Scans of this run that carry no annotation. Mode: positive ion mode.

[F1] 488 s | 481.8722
m/z	height
115.1119	58
117.0888	30
173.1529	100
175.1310	25
185.1341	44
231.1956	51
233.1718	32
269.7206	52
298.7372	31
481.8727	64

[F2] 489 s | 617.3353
m/z	height
239.0811	3
265.1039	4
309.1288	3
373.2534	3
497.3792	4
498.3817	3
537.4305	7
538.4661	17
539.4640	5
617.3289	100

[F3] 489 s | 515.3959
m/z	height
117.0900	13
173.1540	13
233.1182	18
234.1879	10
249.0624	13
290.1579	14
311.2340	12
512.0123	10
513.3502	18
515.3909	100

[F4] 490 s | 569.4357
m/z	height
115.0722	15
157.1194	33
262.1971	17
493.4079	26
560.9150	66
561.4225	38
561.9144	25
563.3893	20
564.3954	16
569.4308	100

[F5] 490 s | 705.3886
m/z	height
177.1205	3
365.1302	5
498.3907	3
585.4316	26
586.4341	12
605.4432	3
695.9918	4
697.4845	3
703.5016	9
705.3826	100

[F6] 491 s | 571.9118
m/z	height
157.1206	28
206.1388	19
293.2004	18
552.5015	16
560.9156	28
561.4151	43
563.3930	22
569.4280	71
569.9316	51
571.9077	100

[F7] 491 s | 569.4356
m/z	height
157.1214	21
291.2293	15
407.3022	16
560.9128	55
561.3118	16
561.4174	46
561.9128	15
563.3959	18
566.8868	15
569.4343	100

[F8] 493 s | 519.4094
m/z	height
173.1527	35
269.7166	19
298.7423	17
327.7632	16
510.8914	82
511.3899	61
511.8957	17
513.3682	26
513.8730	22
519.4020	100

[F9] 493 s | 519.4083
m/z	height
117.0909	13
173.1530	22
269.7163	20
299.2380	15
311.2908	15
510.8918	100
511.3907	66
513.3694	47
513.8722	32
519.4040	62

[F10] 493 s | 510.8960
m/z	height
115.1112	36
173.1523	100
174.1516	21
231.1930	50
233.1766	30
243.1757	18
269.7205	20
508.3607	16
509.3712	22
510.8928	55

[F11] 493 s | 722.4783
m/z	height
173.1530	7
231.1905	5
625.4825	16
626.5169	28
627.5267	9
628.5192	9
642.5154	100
643.5161	42
644.5212	6
647.4700	23

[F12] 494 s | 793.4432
m/z	height
233.1698	3
239.0800	4
673.4845	34
674.4893	9
691.4952	6
692.4984	11
693.5011	17
705.3865	4
756.5229	4
793.4359	100

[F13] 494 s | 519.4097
m/z	height
115.1107	16
117.0901	14
173.1524	35
269.7180	17
510.8918	100
511.3932	70
511.8948	24
513.3677	32
513.8708	19
519.4041	69

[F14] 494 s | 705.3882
m/z	height
365.1346	4
366.1371	3
537.3716	3
585.4321	26
586.4348	7
604.4526	4
605.4553	3
625.4224	3
626.5141	3
705.3817	100

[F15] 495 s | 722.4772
m/z	height
105.0314	7
231.2028	17
373.2802	8
598.4656	12
625.4873	15
626.5181	21
642.5150	100
643.5201	48
644.5166	15
647.4723	24

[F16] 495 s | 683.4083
m/z	height
115.1106	6
186.1195	6
233.1760	6
242.1930	6
363.2461	6
366.1329	7
603.4431	100
604.4445	47
605.4443	10
653.4677	6

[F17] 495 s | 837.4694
m/z	height
717.5139	46
718.5109	19
735.5202	6
736.5275	13
737.5333	7
749.4047	8
750.4297	5
756.5067	5
835.5890	5
837.4586	100

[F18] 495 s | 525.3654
m/z	height
173.1523	25
272.1968	16
513.3680	42
513.8715	55
514.3719	24
521.8835	60
522.3833	100
522.8857	61
523.3845	22
525.3632	47

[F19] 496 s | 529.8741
m/z	height
117.0916	18
173.1536	44
249.0593	32
251.1605	35
280.1842	28
309.1990	21
521.3546	79
521.8560	39
522.3546	30
529.8702	100

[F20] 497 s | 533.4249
m/z	height
173.1513	76
510.8852	38
521.8595	69
525.4079	44
530.3460	99
530.8352	69
530.8729	45
531.3381	44
531.8425	66
533.4183	100

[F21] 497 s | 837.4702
m/z	height
525.3580	6
717.5145	42
718.5117	13
719.5139	6
736.5258	15
737.5250	7
754.0469	7
754.5092	6
757.5406	8
837.4605	100

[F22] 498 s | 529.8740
m/z	height
115.1108	23
173.1498	29
209.0303	18
245.1384	27
313.2729	26
521.3531	74
521.8549	27
522.3632	22
525.4096	21
529.8710	100

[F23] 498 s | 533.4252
m/z	height
231.1925	28
521.8569	25
524.9086	20
525.4134	20
529.8654	22
530.3633	48
530.8529	26
531.3406	36
531.8466	28
533.4195	100

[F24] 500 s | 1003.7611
m/z	height
115.1117	39
117.0886	16
173.1526	100
231.1941	99
232.1989	16
233.1716	20
289.2359	45
291.2121	20
347.2775	18
1003.7505	16

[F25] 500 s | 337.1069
m/z	height
149.1359	6
337.1030	100

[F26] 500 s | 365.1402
m/z	height
155.0917	4
159.0785	3
209.1929	3
227.1884	4
243.1036	8
270.3398	3
365.1356	100

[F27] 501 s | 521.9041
m/z	height
115.1110	22
173.1527	52
231.1951	25
243.1736	18
510.8908	100
511.3921	48
513.3692	61
513.8708	42
519.4048	63
519.9070	40

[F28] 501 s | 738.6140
m/z	height
115.1104	41
117.0900	35
145.1210	45
173.1525	100
175.1318	45
231.1956	27
233.1731	59
269.7182	26
289.2356	35
405.3195	16

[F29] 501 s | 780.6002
m/z	height
115.1116	10
117.0903	16
173.1521	14
175.1310	5
231.1940	8
233.1713	7
327.7588	4
772.5865	4
773.0747	6
780.5960	100

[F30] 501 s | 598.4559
m/z	height
157.1221	28
233.1729	18
293.1987	11
589.9386	44
590.4397	20
590.9445	12
592.4131	12
596.4227	12
596.5073	33
598.4507	100

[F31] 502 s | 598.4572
m/z	height
117.0890	9
157.1211	16
215.1664	10
261.7065	13
291.2279	9
589.9368	41
590.4374	32
595.9150	12
596.5092	21
598.4501	100

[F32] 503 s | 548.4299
m/z	height
173.1509	30
231.1932	23
269.7178	13
327.7565	17
539.9106	100
540.4165	57
540.9167	19
541.4128	13
542.3923	23
548.4271	99

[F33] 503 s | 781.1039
m/z	height
115.1108	12
117.0904	13
173.1536	17
175.1336	6
215.1253	8
231.1929	10
233.1730	6
347.2804	4
772.5835	4
781.0975	100

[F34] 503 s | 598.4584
m/z	height
141.1108	13
157.1196	20
233.1738	15
589.9375	65
590.4430	32
590.9404	17
592.9204	15
596.4171	18
596.5162	15
598.4504	100

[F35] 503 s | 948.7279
m/z	height
117.0943	6
118.0969	6
173.1566	6
203.1639	6
261.7080	6
553.8802	6
643.8199	6
931.7015	7
946.6973	6
948.7196	100

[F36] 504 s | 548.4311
m/z	height
115.1111	15
173.1533	18
269.7177	14
298.7393	14
327.7640	9
539.9133	68
540.4155	48
540.9150	20
542.3898	29
548.4261	100

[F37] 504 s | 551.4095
m/z	height
173.1528	38
539.9111	58
540.4145	69
540.9139	27
542.3903	40
542.8920	24
548.4235	88
548.9277	79
549.4274	47
551.4045	100

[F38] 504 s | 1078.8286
m/z	height
95.0489	2
115.1105	3
117.0878	3
147.0769	3
173.1496	8
232.1972	2
289.2349	3
351.1474	2
1061.8069	3
1078.8179	100

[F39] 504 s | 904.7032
m/z	height
251.1702	4
341.3363	6
466.2415	4
490.4026	4
750.5168	4
887.6576	14
888.6746	6
901.5964	11
901.8710	5
904.6927	100

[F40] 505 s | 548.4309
m/z	height
115.1115	10
173.1527	22
231.1956	11
269.7188	10
298.7385	10
539.9117	70
540.4133	33
540.9137	15
542.3889	15
548.4247	100

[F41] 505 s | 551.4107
m/z	height
173.1527	29
539.9113	58
540.4149	53
540.9156	27
542.3896	37
542.8909	23
548.4267	54
548.9270	73
549.4275	35
551.4048	100

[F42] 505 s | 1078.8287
m/z	height
115.1120	5
116.1132	2
173.1527	6
231.1956	3
232.1993	1
289.2371	2
347.2743	2
463.3659	1
1061.7845	2
1078.8203	100

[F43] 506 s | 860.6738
m/z	height
109.1012	6
117.0900	5
272.1931	4
385.3688	5
469.3266	6
489.3464	6
843.6372	8
844.6407	10
859.0912	4
860.6654	100

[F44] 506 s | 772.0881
m/z	height
115.1105	13
117.0879	13
173.1531	58
175.1298	18
231.1951	30
232.1964	13
309.2253	12
327.7610	16
356.7744	14
772.0804	100

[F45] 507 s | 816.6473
m/z	height
133.0828	5
221.1381	5
227.1976	6
358.2993	4
429.2387	6
485.2912	4
799.6108	16
800.6179	10
814.6309	5
816.6390	100

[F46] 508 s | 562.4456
m/z	height
117.0900	9
539.9103	8
553.9279	15
554.4311	18
554.9332	8
558.8878	10
559.3913	16
559.8881	17
560.3579	12
562.4412	100

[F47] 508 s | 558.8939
m/z	height
117.0925	14
173.1544	11
550.3782	32
550.8770	14
551.3789	8
553.9261	25
554.4258	11
555.3925	14
555.9408	7
558.8924	100

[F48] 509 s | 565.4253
m/z	height
173.1516	18
553.9235	20
554.4305	22
561.8696	13
562.3700	15
562.4404	100
562.8680	15
562.9410	89
563.4437	46
565.4194	76

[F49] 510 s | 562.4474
m/z	height
115.1107	9
173.1517	12
550.8791	8
553.9258	11
554.4305	14
558.8903	16
559.3917	20
559.8941	23
560.3602	8
562.4413	100

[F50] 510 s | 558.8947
m/z	height
115.1114	16
173.1515	16
550.3740	36
550.8795	22
551.3829	15
551.8773	9
553.9265	20
554.4258	15
555.3781	9
558.8901	100

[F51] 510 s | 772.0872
m/z	height
115.1111	24
117.0896	20
173.1527	31
175.1321	9
231.1947	20
269.7169	11
289.2351	21
356.7793	11
414.8229	9
772.0795	100

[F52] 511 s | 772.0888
m/z	height
115.1111	13
117.0898	14
173.1531	47
175.1330	9
231.1940	30
233.1736	10
269.7183	23
298.7381	12
347.2772	10
772.0798	100

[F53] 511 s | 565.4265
m/z	height
231.1929	12
553.9278	21
554.4282	27
554.9308	17
561.8658	22
562.3713	18
562.4429	80
562.9410	100
563.4433	49
565.4210	54

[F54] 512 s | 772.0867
m/z	height
115.1116	12
117.0904	10
173.1526	37
174.1559	7
175.1316	9
231.1940	25
233.1726	14
269.7177	7
289.2361	10
772.0803	100

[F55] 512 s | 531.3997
m/z	height
115.1108	32
117.0901	40
173.1528	100
175.1317	62
231.1927	24
233.1741	67
291.2155	48
349.2582	20
407.2978	18
425.3069	12

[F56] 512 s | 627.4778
m/z	height
157.1247	11
175.1316	12
271.2099	10
319.7506	12
618.9619	16
619.4691	15
624.9420	20
625.1354	11
625.4479	15
627.4721	100

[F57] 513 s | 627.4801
m/z	height
117.0917	10
157.1221	10
215.1617	8
233.1738	8
618.9611	22
619.4569	19
619.9654	10
624.9389	15
625.4390	9
627.4716	100

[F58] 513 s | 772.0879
m/z	height
115.1105	20
117.0900	10
173.1527	38
231.1940	22
233.1739	11
269.7183	10
289.2355	10
298.7384	10
347.2789	7
772.0786	100

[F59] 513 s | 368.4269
m/z	height
154.1522	2
164.9365	2
169.1247	2
247.2439	2
324.3208	3
349.2276	2
366.1395	18
368.4229	100

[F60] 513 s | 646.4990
m/z	height
175.1316	22
215.1468	18
262.1938	22
331.2196	20
389.2683	19
447.2859	17
484.3291	16
563.3793	32
621.4106	20
646.4908	100

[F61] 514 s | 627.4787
m/z	height
157.1229	13
618.9595	23
619.4628	12
622.4376	8
624.5389	22
624.9419	20
625.4431	19
625.5477	8
625.9438	9
627.4731	100

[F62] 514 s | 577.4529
m/z	height
115.1101	29
117.0906	31
173.1539	49
269.7190	37
272.1983	36
568.9337	100
569.4377	99
569.9376	31
571.4147	34
571.9082	41

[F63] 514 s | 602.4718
m/z	height
95.0488	8
131.0675	8
133.0850	9
177.0576	8
243.1686	8
267.2756	8
301.2088	8
571.4338	14
599.5042	13
602.4676	100

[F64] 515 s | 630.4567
m/z	height
157.1215	20
175.1305	15
233.1691	16
618.9567	29
619.4606	25
622.4343	16
627.4726	100
627.9713	76
628.4755	36
630.4542	100

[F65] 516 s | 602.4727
m/z	height
97.0656	19
145.0345	18
173.1491	43
199.9770	17
269.7255	17
333.2489	17
416.2585	20
599.5149	22
600.5181	28
602.4675	100

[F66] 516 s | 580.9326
m/z	height
173.1523	32
568.9336	26
569.4343	32
571.4117	33
571.9110	25
577.4440	67
577.9479	100
578.4490	64
578.9489	20
580.9269	62

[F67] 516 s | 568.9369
m/z	height
115.1120	35
117.0907	27
173.1525	88
175.1328	31
214.1523	31
231.1945	32
233.1733	36
269.7167	68
298.7402	30
568.9298	100

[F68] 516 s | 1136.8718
m/z	height
117.0911	14
173.1527	16
265.1738	8
277.9240	8
786.0537	10
786.5555	11
828.0208	8
860.1351	8
991.5442	8
1136.8643	100

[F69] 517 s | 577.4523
m/z	height
115.1114	6
173.1530	13
231.1940	6
269.7187	6
298.7413	6
568.9340	41
569.4351	24
569.9354	10
571.4103	8
577.4471	100

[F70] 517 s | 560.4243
m/z	height
115.1103	50
117.0904	32
173.1515	100
175.1316	54
231.1943	40
233.1747	69
291.2133	49
349.2573	34
557.4371	74
558.4362	34

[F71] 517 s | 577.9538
m/z	height
115.1112	13
117.0904	13
173.1524	22
231.1940	9
568.9332	71
569.4351	41
569.9377	23
571.4096	18
571.9140	11
577.9480	100

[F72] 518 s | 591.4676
m/z	height
115.1086	7
173.1547	8
569.4167	7
582.9498	11
583.9543	7
587.9082	15
588.4044	14
589.4056	20
589.8866	7
591.4617	100

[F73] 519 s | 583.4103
m/z	height
173.1527	13
214.1538	11
571.4115	12
571.9125	18
572.4130	11
579.9244	76
580.4262	100
580.9274	82
581.4283	30
583.4059	47

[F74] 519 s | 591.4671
m/z	height
117.0902	7
173.1539	7
582.9523	10
583.4531	5
587.9146	7
588.4100	13
588.9133	12
589.4087	10
589.8943	7
591.4626	100

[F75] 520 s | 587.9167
m/z	height
173.1530	11
251.1588	5
280.1800	5
579.3938	16
579.8970	13
580.3998	8
582.9482	14
583.4496	7
584.4178	6
587.9108	100

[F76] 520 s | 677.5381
m/z	height
117.0901	18
193.1290	10
223.0721	10
233.1748	15
269.7169	10
272.1920	10
301.8962	10
327.0684	12
337.0945	21
677.5333	100

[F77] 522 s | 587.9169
m/z	height
117.0890	6
173.1536	16
233.1764	7
579.3983	23
579.8984	14
580.4046	11
582.9476	18
583.4485	13
584.4144	11
587.9107	100

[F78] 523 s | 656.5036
m/z	height
157.1227	33
337.2767	32
339.2858	48
582.4036	37
582.8991	27
601.5226	25
621.5439	26
647.9849	20
653.9634	19
656.4960	100

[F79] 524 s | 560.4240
m/z	height
115.1106	55
117.0902	37
159.1371	13
173.1528	100
175.1317	54
231.1930	31
233.1738	66
291.2150	36
349.2573	33
407.3002	22

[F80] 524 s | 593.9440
m/z	height
115.1108	10
173.1508	8
231.1955	8
582.9512	19
590.8854	20
591.3909	12
591.4624	94
591.8877	9
591.9644	100
593.9416	73

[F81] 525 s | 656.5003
m/z	height
157.1190	13
337.2729	11
339.2875	12
582.9055	8
647.9728	15
648.4838	11
653.9648	18
654.4603	11
654.9593	10
656.4928	100

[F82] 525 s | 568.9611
m/z	height
115.1101	51
117.0898	32
173.1529	100
214.1527	18
231.1936	40
233.1735	23
243.1754	29
269.7191	28
298.7394	25
327.7588	26

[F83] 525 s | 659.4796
m/z	height
157.1200	24
215.1615	16
233.1729	18
439.2074	17
551.3239	14
648.9926	14
656.4950	100
656.9958	70
657.5020	44
659.4779	48

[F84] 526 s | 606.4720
m/z	height
115.1110	14
173.1504	10
231.1975	8
243.1781	7
298.7417	8
597.9572	26
598.4543	18
598.9581	9
600.4291	12
606.4691	100

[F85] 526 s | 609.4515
m/z	height
173.1519	16
231.1908	15
597.9567	21
598.4564	25
600.4330	14
600.9325	11
606.4663	100
606.9697	95
607.4722	59
609.4462	100

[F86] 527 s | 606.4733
m/z	height
117.0893	8
173.1526	12
231.1945	7
233.1734	6
298.7407	6
597.9550	26
598.4560	22
598.9561	6
600.4354	7
606.4681	100

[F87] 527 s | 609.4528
m/z	height
115.1115	11
173.1529	32
231.1939	10
597.9524	32
598.4553	22
598.9573	13
606.4697	75
606.9709	100
607.4715	46
609.4468	76

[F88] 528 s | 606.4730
m/z	height
115.1106	4
117.0893	5
173.1527	7
231.1936	5
269.7170	3
597.9547	16
598.4559	11
598.9569	7
600.4315	5
606.4675	100

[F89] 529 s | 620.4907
m/z	height
117.0892	10
173.1489	14
175.1301	12
598.4513	11
611.9724	11
616.9352	18
617.9307	29
618.4199	27
618.4823	16
620.4830	100

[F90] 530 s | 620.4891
m/z	height
173.1544	8
611.9653	9
612.4616	6
616.9283	10
617.4336	13
617.5015	8
617.9364	14
618.4131	8
618.9246	10
620.4844	100

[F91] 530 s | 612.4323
m/z	height
173.1525	8
214.1557	7
600.4318	8
600.9321	11
601.4320	7
608.9447	71
609.4471	100
609.9501	55
610.4492	19
612.4257	24

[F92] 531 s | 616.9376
m/z	height
115.1107	9
117.0909	7
173.1514	10
174.1543	7
203.1582	7
608.4197	16
608.9194	9
611.9684	15
612.4690	8
616.9323	100

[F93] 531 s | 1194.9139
m/z	height
173.1521	5
175.1343	2
289.2411	2
339.1144	2
347.2749	2
375.0494	3
785.5551	5
786.0521	2
1166.4091	2
1194.9021	100

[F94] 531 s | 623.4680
m/z	height
117.0897	7
173.1536	11
611.9701	7
612.4683	14
619.9188	9
620.4060	13
620.4820	88
620.9848	100
621.4868	75
623.4620	72

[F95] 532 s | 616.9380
m/z	height
115.1104	12
117.0896	8
173.1525	12
608.4194	15
608.9236	14
609.4203	8
611.9731	19
612.4673	8
613.4249	9
616.9315	100

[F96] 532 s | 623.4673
m/z	height
117.0891	6
173.1515	11
611.9680	13
612.4699	7
620.4109	9
620.4828	78
620.9117	7
620.9859	100
621.4862	68
623.4632	48

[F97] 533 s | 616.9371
m/z	height
115.1114	11
173.1514	6
231.1964	7
597.9540	8
608.4221	10
608.9257	9
611.9711	13
612.4714	8
613.4254	16
616.9322	100

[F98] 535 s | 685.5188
m/z	height
611.4240	54
611.9270	35
612.4241	19
612.9464	22
629.3860	18
681.8372	20
682.9869	20
683.1706	16
683.4921	39
685.5156	100

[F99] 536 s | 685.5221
m/z	height
173.1587	13
231.1959	11
611.4219	12
611.9237	21
682.8419	13
682.9805	20
683.1824	32
683.4792	13
683.9991	16
685.5128	100

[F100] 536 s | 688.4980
m/z	height
117.0901	14
157.1232	19
611.4117	17
611.9248	16
676.4557	13
677.0038	24
685.5136	67
686.0139	87
686.5160	37
688.4950	100

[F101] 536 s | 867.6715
m/z	height
115.1107	20
231.1936	18
783.0707	27
783.5707	15
784.0768	12
785.5532	54
786.0520	42
786.5518	31
864.9847	11
867.6588	100

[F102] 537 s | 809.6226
m/z	height
115.1097	8
117.0903	8
173.1524	17
175.1302	5
231.1936	8
233.1740	7
806.5987	4
807.4554	14
807.5914	4
809.6125	100

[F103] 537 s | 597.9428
m/z	height
115.1105	43
117.0896	29
173.1522	100
175.1308	22
231.1944	36
233.1741	42
269.7185	34
272.1953	19
298.7383	37
327.7591	20

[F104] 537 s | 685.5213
m/z	height
157.1193	21
215.1613	11
676.9891	11
677.5121	11
681.4989	14
682.8371	12
682.9816	25
683.1662	13
683.4937	26
685.5122	100

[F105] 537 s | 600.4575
m/z	height
115.1110	32
173.1520	98
214.1531	23
231.1943	56
233.1730	34
269.7177	31
272.1964	27
298.7390	29
597.9547	87
598.4564	100

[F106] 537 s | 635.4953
m/z	height
117.0904	8
173.1545	21
175.1289	10
395.3651	6
597.9496	6
626.9738	17
627.4786	9
629.9653	7
633.4203	7
635.4891	100

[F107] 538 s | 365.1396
m/z	height
115.1084	76
141.1674	100
243.0996	68
297.1714	80
363.2915	80

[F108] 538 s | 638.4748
m/z	height
115.1108	9
173.1538	21
231.1941	7
233.1727	7
626.9714	23
627.4773	14
635.4887	100
635.9898	85
636.4908	63
638.4687	57

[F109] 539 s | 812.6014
m/z	height
115.1107	8
117.0911	5
173.1522	21
175.1312	4
231.1925	7
233.1734	11
809.6120	100
810.1130	98
810.6166	54
812.5933	57

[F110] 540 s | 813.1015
m/z	height
115.1106	10
117.0916	10
173.1523	14
231.1928	9
801.1041	5
809.6145	70
810.1172	100
810.6184	72
811.1187	38
813.0964	40

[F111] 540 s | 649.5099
m/z	height
173.1518	13
233.1736	7
337.0996	16
640.9929	8
645.9455	23
646.4586	16
646.9622	10
647.4632	7
647.7758	5
649.5047	100

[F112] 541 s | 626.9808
m/z	height
115.1107	18
117.0897	14
173.1527	58
231.1945	26
233.1733	20
269.7177	27
298.7385	20
327.7577	16
356.7824	9
626.9754	100

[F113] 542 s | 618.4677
m/z	height
115.1103	42
117.0911	40
173.1528	100
175.1316	50
203.1644	31
231.1947	45
233.1758	71
289.2369	18
291.2165	29
349.2565	26

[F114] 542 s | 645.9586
m/z	height
115.1106	8
117.0888	9
173.1520	19
291.2167	7
637.4290	8
637.9398	15
640.9935	15
642.4539	16
642.9532	9
645.9531	100

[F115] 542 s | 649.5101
m/z	height
115.1118	6
173.1528	6
231.1935	6
640.9899	8
641.4941	6
645.9528	12
646.4554	12
646.9535	5
647.4561	7
649.5042	100

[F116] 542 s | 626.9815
m/z	height
115.1114	19
117.0901	13
173.1525	43
231.1945	18
233.1734	14
269.7184	20
289.2360	8
298.7387	21
327.7598	10
626.9757	100

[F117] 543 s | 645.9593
m/z	height
115.1132	7
117.0898	12
173.1528	10
231.1962	5
637.4393	7
640.9936	8
641.4923	7
641.9478	7
642.4485	15
645.9524	100

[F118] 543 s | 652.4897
m/z	height
115.1100	6
173.1520	11
641.4925	6
648.9288	8
649.4363	6
649.5056	100
649.9427	6
650.0067	68
650.5085	53
652.4844	37

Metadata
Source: Homo sapiens
Acquired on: maXis
Sample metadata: material: skin swab
Dataset: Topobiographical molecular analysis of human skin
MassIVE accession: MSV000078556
